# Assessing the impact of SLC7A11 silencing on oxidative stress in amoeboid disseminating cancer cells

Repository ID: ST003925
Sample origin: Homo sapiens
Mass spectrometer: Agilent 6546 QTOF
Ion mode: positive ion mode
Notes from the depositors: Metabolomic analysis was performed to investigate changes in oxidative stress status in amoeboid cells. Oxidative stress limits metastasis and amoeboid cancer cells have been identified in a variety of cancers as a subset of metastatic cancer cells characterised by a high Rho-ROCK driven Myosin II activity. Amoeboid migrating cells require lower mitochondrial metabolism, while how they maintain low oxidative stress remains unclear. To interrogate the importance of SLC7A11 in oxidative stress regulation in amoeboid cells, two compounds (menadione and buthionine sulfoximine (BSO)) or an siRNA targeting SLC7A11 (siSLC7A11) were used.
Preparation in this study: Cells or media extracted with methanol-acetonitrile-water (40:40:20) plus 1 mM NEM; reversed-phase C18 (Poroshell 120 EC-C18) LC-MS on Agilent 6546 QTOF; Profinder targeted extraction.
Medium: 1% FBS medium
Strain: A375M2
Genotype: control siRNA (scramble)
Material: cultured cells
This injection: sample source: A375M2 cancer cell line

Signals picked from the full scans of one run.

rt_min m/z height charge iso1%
11.96 991.171 9.9e3 - -
11.96 1124.858 9.4e3 1 87
11.96 1400.311 9.0e3 - -
11.96 1063.804 8.2e3 - -
11.96 990.055 8.0e3 - -
11.96 1134.649 7.9e3 - -
11.96 1206.415 7.6e3 - -
11.96 1054.036 7.3e3 3 154
11.97 1124.918 9.4e3 1 100
11.97 989.801 7.1e3 - -
11.99 244.155 1.9e4 - -
11.99 190.084 1.1e4 - -
12.01 969.769 7.2e3 - -
12.02 279.117 9.3e3 - -
12.02 1051.557 6.8e3 - -
12.04 298.867 5.8e3 - -
12.06 195.111 9.0e3 - -
12.06 566.841 5.7e3 - -
12.07 335.095 1.3e4 - -
12.07 120.078 1.2e4 - -
12.07 103.053 9.3e3 - -
12.07 130.064 8.4e3 - -
12.09 372.149 2.3e4 - -
12.14 1130.077 5.4e3 - -
12.17 954.888 8.4e3 - -
12.21 331.206 2.1e4 - -
12.21 1012.905 8.3e3 - -
12.22 934.925 1.0e4 - -
12.22 868.133 1.0e4 - -
12.24 328.329 2.1e4 - -
12.24 934.763 1.1e4 - -
12.24 934.835 9.8e3 - -
12.24 1012.492 9.4e3 - -
12.24 867.920 9.3e3 - -
12.24 934.996 9.1e3 - -
12.24 1215.080 7.5e3 - -
12.24 869.771 7.0e3 - -
12.24 1215.288 6.9e3 - -
12.24 810.402 6.7e3 - -
12.26 1014.317 1.0e4 - -
12.26 934.680 8.9e3 - -
12.26 934.691 8.5e3 - -
12.26 934.849 8.5e3 - -
12.26 938.297 8.4e3 - -
12.26 936.454 8.3e3 - -
12.26 935.063 8.2e3 - -
12.26 1012.401 7.7e3 3 110
12.26 810.195 7.7e3 - -
12.26 936.291 6.9e3 - -
12.26 1012.825 6.8e3 - -
12.26 938.138 6.2e3 - -
12.26 868.278 6.1e3 - -
12.26 1000.220 5.3e3 - -
12.27 868.059 9.4e3 - -
12.27 936.218 9.2e3 - -
12.27 868.205 9.1e3 - -
12.27 869.566 8.7e3 - -
12.27 1104.535 8.2e3 - -
12.27 934.531 8.1e3 - -
12.27 948.369 7.1e3 - -
12.27 869.634 7.0e3 - -
12.27 869.702 6.9e3 - -
12.27 1026.977 5.9e3 - -
12.29 1071.526 1.3e4 - -
12.29 921.998 1.1e4 - -
12.29 906.985 1.1e4 - -
12.29 867.996 1.0e4 - -
12.29 906.601 9.9e3 - -
12.29 907.069 9.6e3 - -
12.29 1012.654 9.5e3 - -
12.29 868.069 9.2e3 - -
12.29 936.530 8.2e3 - -
12.29 934.605 8.2e3 - -
12.29 1014.573 8.1e3 - -
12.29 983.987 8.0e3 - -
12.29 1104.438 7.9e3 - -
12.29 842.059 7.7e3 - -
12.29 1016.154 7.6e3 - -
12.29 1214.782 6.8e3 - -
12.29 1013.061 6.6e3 - -
12.29 936.756 6.4e3 - -
12.29 1106.790 6.3e3 - -
12.29 1214.991 6.1e3 - -
12.31 992.657 1.7e4 3 92
12.31 906.913 1.4e4 - -
12.31 1071.444 1.4e4 - -
12.31 906.681 1.4e4 - -
12.31 982.399 1.3e4 - -
12.31 906.833 1.2e4 - -
12.31 1071.617 1.2e4 - -
12.31 851.134 1.0e4 - -
12.31 918.140 1.0e4 - -
12.31 982.570 9.8e3 - -
12.31 1071.885 9.0e3 - -
12.31 842.204 8.9e3 - -
12.31 851.278 8.7e3 - -
12.31 1104.620 8.7e3 - -
12.31 992.586 8.4e3 - -
12.31 981.979 7.8e3 3 141
12.31 936.677 7.7e3 - -
12.31 1012.746 7.6e3 - -
12.31 922.018 7.1e3 - -
12.31 1073.623 7.1e3 - -
12.31 1215.186 6.7e3 - -
12.31 1214.972 5.4e3 - -
12.32 916.530 2.0e4 - -
12.32 1082.988 1.8e4 - -
12.32 916.455 1.7e4 - -
12.32 916.378 1.7e4 - -
12.32 1082.706 1.6e4 - -
12.32 1082.893 1.6e4 - -
12.32 916.603 1.5e4 - -
12.32 982.156 1.4e4 3 104
12.32 994.567 1.3e4 - -
12.32 982.236 1.3e4 - -
12.32 994.486 1.3e4 - -
12.32 906.760 1.2e4 - -
12.32 851.063 1.2e4 - -
12.32 850.995 1.2e4 - -
12.32 992.408 1.1e4 3 204
12.32 994.733 1.1e4 - -
12.32 852.703 1.1e4 - -
12.32 851.209 1.0e4 - -
12.32 996.486 1.0e4 - -
12.32 918.068 9.3e3 - -
12.32 918.226 9.2e3 - -
12.32 917.993 8.5e3 - -
12.32 934.752 8.1e3 - -
12.32 918.367 7.3e3 - -
12.32 919.830 7.3e3 - -
12.32 937.836 7.3e3 - -
12.32 1030.900 6.2e3 - -
12.32 1087.533 6.2e3 - -
12.34 992.819 1.9e4 - -
12.34 1082.802 1.4e4 - -
12.34 1083.077 1.3e4 - -
12.34 982.411 1.2e4 - -
12.34 992.492 1.1e4 3 148
12.34 1083.170 1.1e4 - -
12.34 1082.628 1.1e4 - -
12.34 916.221 1.1e4 - -
12.34 916.146 1.0e4 - -
12.34 996.313 9.2e3 - -
12.34 916.758 9.1e3 - -
12.34 1190.983 9.0e3 - -
12.34 1082.536 8.1e3 - -
12.34 1012.574 8.0e3 - -
12.34 1014.493 8.0e3 - -
12.34 936.609 8.0e3 - -
12.34 1191.189 8.0e3 - -
12.34 1191.388 7.7e3 - -
12.34 1083.352 7.2e3 - -
12.34 994.827 6.8e3 - -
12.36 992.571 1.4e4 3 124
12.36 916.299 1.4e4 - -
12.36 984.079 1.0e4 - -
12.36 994.648 8.6e3 - -
12.36 1104.518 7.2e3 - -
12.36 982.655 7.1e3 - -
12.37 854.127 7.0e3 - -
12.41 1282.656 1.4e4 2 99
12.41 1160.246 1.2e4 3 114
12.41 1044.622 9.4e3 - -
12.41 1488.754 8.5e3 - -
12.41 1327.026 8.2e3 - -
12.41 1061.526 7.2e3 - -
12.41 1164.475 7.0e3 3 121
12.42 1460.325 2.8e4 - -
12.42 460.286 2.5e4 - -
12.42 1299.659 2.4e4 2 102
12.42 1300.050 2.4e4 - -
12.42 1138.262 2.1e4 3 140
12.42 1280.661 1.9e4 - -
12.42 229.138 1.8e4 - -
12.42 1138.141 1.8e4 3 180
12.42 1042.428 1.7e4 - -
12.42 945.667 1.5e4 - -
12.42 1304.526 1.4e4 1 83
12.42 1159.693 1.4e4 1 64
12.42 1282.771 1.3e4 2 106
12.42 1140.249 1.3e4 3 117
12.42 945.750 1.3e4 - -
12.42 1039.829 1.3e4 2 138
12.42 1162.352 1.3e4 - -
12.42 1040.147 1.2e4 - -
12.42 1160.360 1.2e4 - -
12.42 1043.925 1.2e4 - -
12.42 1028.932 1.1e4 - -
12.42 1160.463 1.1e4 - -
12.42 1157.815 1.1e4 3 187
12.42 1322.024 1.1e4 - -
12.42 854.200 1.1e4 - -
12.42 1140.264 1.1e4 - -
12.42 1305.403 1.0e4 - -
12.42 1321.652 1.0e4 2 93
12.42 931.300 1.0e4 - -
12.42 945.936 1.0e4 - -
12.42 933.581 9.9e3 - -
12.42 1299.407 9.2e3 - -
12.42 933.112 9.1e3 - -
12.42 1028.625 9.1e3 - -
12.42 1143.594 8.8e3 - -
12.42 1282.284 8.7e3 2 137
12.42 1026.025 8.4e3 2 174
12.42 1164.910 8.3e3 - -
12.42 1463.755 8.2e3 - -
12.42 1300.524 8.1e3 - -
12.42 1174.910 8.1e3 - -
12.42 1181.793 7.8e3 - -
12.42 1326.649 7.4e3 - -
12.44 1460.473 2.7e4 - -
12.44 929.395 2.7e4 - -
12.44 931.759 2.7e4 - -
12.44 931.575 2.6e4 - -
12.44 1460.187 2.6e4 - -
12.44 1299.909 2.6e4 - -
12.44 1024.531 2.6e4 2 80
12.44 1299.785 2.6e4 2 78
12.44 1024.430 2.4e4 2 99
12.44 1040.129 2.4e4 - -
12.44 1155.364 2.2e4 3 116
12.44 929.939 2.1e4 - -
12.44 1040.230 2.0e4 - -
12.44 1460.041 2.0e4 - -
12.44 1022.134 2.0e4 1 61
12.44 1157.918 1.8e4 - -
12.44 1302.530 1.7e4 - -
12.44 1023.032 1.7e4 - -
12.44 1460.762 1.7e4 - -
12.44 930.032 1.7e4 - -
12.44 1155.253 1.6e4 3 173
12.44 1300.300 1.6e4 - -
12.44 1280.406 1.6e4 2 107
12.44 931.938 1.5e4 1 65
12.44 852.200 1.5e4 - -
12.44 1025.130 1.5e4 1 50
12.44 931.398 1.5e4 - -
12.44 1280.285 1.5e4 2 117
12.44 852.285 1.5e4 - -
12.44 1026.824 1.5e4 - -
12.44 945.573 1.5e4 - -
12.44 1304.651 1.5e4 - -
12.44 1026.929 1.5e4 - -
12.44 852.111 1.4e4 3 85
12.44 1159.914 1.4e4 - -
12.44 1304.775 1.4e4 2 91
12.44 1043.824 1.4e4 2 84
12.44 1159.806 1.4e4 3 128
12.44 1042.228 1.4e4 2 68
12.44 1159.582 1.4e4 1 82
12.44 1042.028 1.3e4 - -
12.44 1160.029 1.3e4 - -
12.44 1300.417 1.3e4 - -
12.44 1042.126 1.3e4 2 78
12.44 949.294 1.3e4 - -
12.44 1026.633 1.3e4 2 64
12.44 1281.032 1.2e4 - -
12.44 1135.475 1.2e4 2 85
12.44 1277.953 1.2e4 3 339
12.44 1162.245 1.2e4 - -
12.44 933.482 1.1e4 - -
12.44 930.121 1.1e4 - -
12.44 1024.338 1.1e4 - -
12.44 1283.526 1.1e4 - -
12.44 933.393 1.1e4 - -
12.44 1155.835 1.1e4 - -
12.44 1304.399 1.1e4 2 119
12.44 1282.532 1.1e4 2 125
12.44 1025.228 1.1e4 - -
12.44 1485.896 1.1e4 - -
12.44 1302.775 1.1e4 - -
12.44 1042.626 1.1e4 - -
12.44 1282.404 1.0e4 2 123
12.44 1022.572 1.0e4 - -
12.44 1155.142 1.0e4 3 323
12.44 1463.605 1.0e4 - -
12.44 1022.035 1.0e4 - -
12.44 1321.768 9.7e3 - -
12.44 1162.139 9.5e3 - -
12.44 945.848 9.4e3 - -
12.44 1277.294 9.4e3 - -
12.44 1307.393 9.2e3 - -
12.44 1040.530 9.1e3 - -
12.44 1488.604 9.0e3 - -
12.44 1304.276 9.0e3 2 132
12.44 1143.029 8.9e3 3 139
12.44 1463.325 8.9e3 - -
12.44 1046.018 8.9e3 - -
12.44 1179.572 8.8e3 - -
12.44 1059.723 8.8e3 - -
12.44 1281.164 8.8e3 - -
12.44 945.589 8.7e3 - -
12.44 1046.221 8.7e3 2 87
12.44 1324.653 8.5e3 - -
12.44 1164.573 8.4e3 - -
12.44 1181.691 8.4e3 - -
12.44 933.841 8.4e3 - -
12.44 1490.884 8.2e3 - -
12.44 1057.625 8.1e3 - -
12.44 1028.532 7.8e3 - -
12.44 935.118 7.7e3 - -
12.44 1164.461 7.6e3 3 111
12.44 1163.023 7.2e3 - -
12.44 1324.905 7.0e3 - -
12.44 1329.513 6.4e3 - -
12.46 1040.030 2.5e4 - -
12.46 1280.537 2.3e4 - -
12.46 1277.411 2.1e4 - -
12.46 1138.155 2.0e4 3 155
12.46 1460.614 2.0e4 - -
12.46 1023.036 2.0e4 - -
12.46 852.279 1.8e4 - -
12.46 1039.929 1.7e4 2 75
12.46 1157.801 1.7e4 3 121
12.46 1042.327 1.7e4 - -
12.46 1459.901 1.6e4 1 84
12.46 1140.360 1.5e4 3 118
12.46 1302.655 1.4e4 - -
12.46 1026.330 1.4e4 2 127
12.46 1485.597 1.4e4 - -
12.46 1026.227 1.4e4 2 104
12.46 852.193 1.3e4 - -
12.46 931.388 1.2e4 - -
12.46 1302.405 1.2e4 2 100
12.46 932.019 1.2e4 1 87
12.46 1138.030 1.2e4 3 261
12.46 1485.177 1.2e4 - -
12.46 1158.246 1.2e4 - -
12.46 1143.255 1.2e4 - -
12.46 1177.579 1.2e4 - -
12.46 947.576 1.2e4 - -
12.46 932.034 1.2e4 1 90
12.46 1304.543 1.1e4 1 102
12.46 1043.726 1.1e4 2 100
12.46 933.209 1.1e4 - -
12.46 1135.963 1.1e4 - -
12.46 1485.752 1.1e4 - -
12.46 1044.124 1.1e4 2 82
12.46 852.029 1.1e4 3 147
12.46 1040.443 1.1e4 - -
12.46 949.117 1.1e4 - -
12.46 1463.463 1.1e4 - -
12.46 1459.753 1.0e4 - -
12.46 933.569 1.0e4 - -
12.46 1044.026 1.0e4 2 80
12.46 1159.927 1.0e4 3 145
12.46 1046.318 1.0e4 - -
12.46 853.945 1.0e4 3 84
12.46 1491.034 1.0e4 - -
12.46 1162.581 9.7e3 - -
12.46 1324.775 9.6e3 - -
12.46 1157.697 9.3e3 3 152
12.46 1175.359 8.9e3 - -
12.46 1485.034 8.8e3 - -
12.46 1165.249 8.6e3 - -
12.46 1023.159 8.4e3 - -
12.46 1028.826 8.4e3 - -
12.46 1322.041 8.1e3 - -
12.46 1162.912 8.0e3 - -
12.46 1303.031 7.9e3 - -
12.46 1040.629 7.9e3 - -
12.46 947.854 7.8e3 - -
12.46 932.121 7.8e3 - -
12.46 1286.158 7.5e3 - -
12.46 1063.816 7.1e3 - -
12.47 294.182 2.6e4 - -
12.47 931.667 2.5e4 - -
12.47 176.141 1.9e4 - -
12.47 931.483 1.8e4 - -
12.47 1140.029 1.7e4 - -
12.47 931.847 1.7e4 - -
12.47 1485.322 1.7e4 - -
12.47 1158.022 1.6e4 - -
12.47 1299.534 1.6e4 2 167
12.47 1485.467 1.6e4 - -
12.47 1140.472 1.5e4 - -
12.47 1140.138 1.5e4 3 105
12.47 322.176 1.5e4 - -
12.47 350.167 1.4e4 - -
12.47 1160.141 1.3e4 - -
12.47 933.664 1.2e4 - -
12.47 1024.324 1.2e4 - -
12.47 305.110 1.2e4 - -
12.47 947.663 1.2e4 - -
12.47 947.749 1.1e4 - -
12.47 933.753 1.1e4 - -
12.47 1025.052 1.1e4 - -
12.47 1175.248 1.0e4 - -
12.47 1283.656 1.0e4 - -
12.47 1143.140 1.0e4 3 111
12.47 1460.894 9.8e3 - -
12.47 1463.179 9.5e3 - -
12.47 1485.198 9.2e3 - -
12.47 947.838 9.1e3 - -
12.47 1175.026 9.1e3 - -
12.47 1061.625 8.6e3 - -
12.47 1280.302 8.3e3 - -
12.47 1164.584 8.3e3 - -
12.47 1307.651 8.1e3 - -
12.47 1180.017 7.7e3 - -
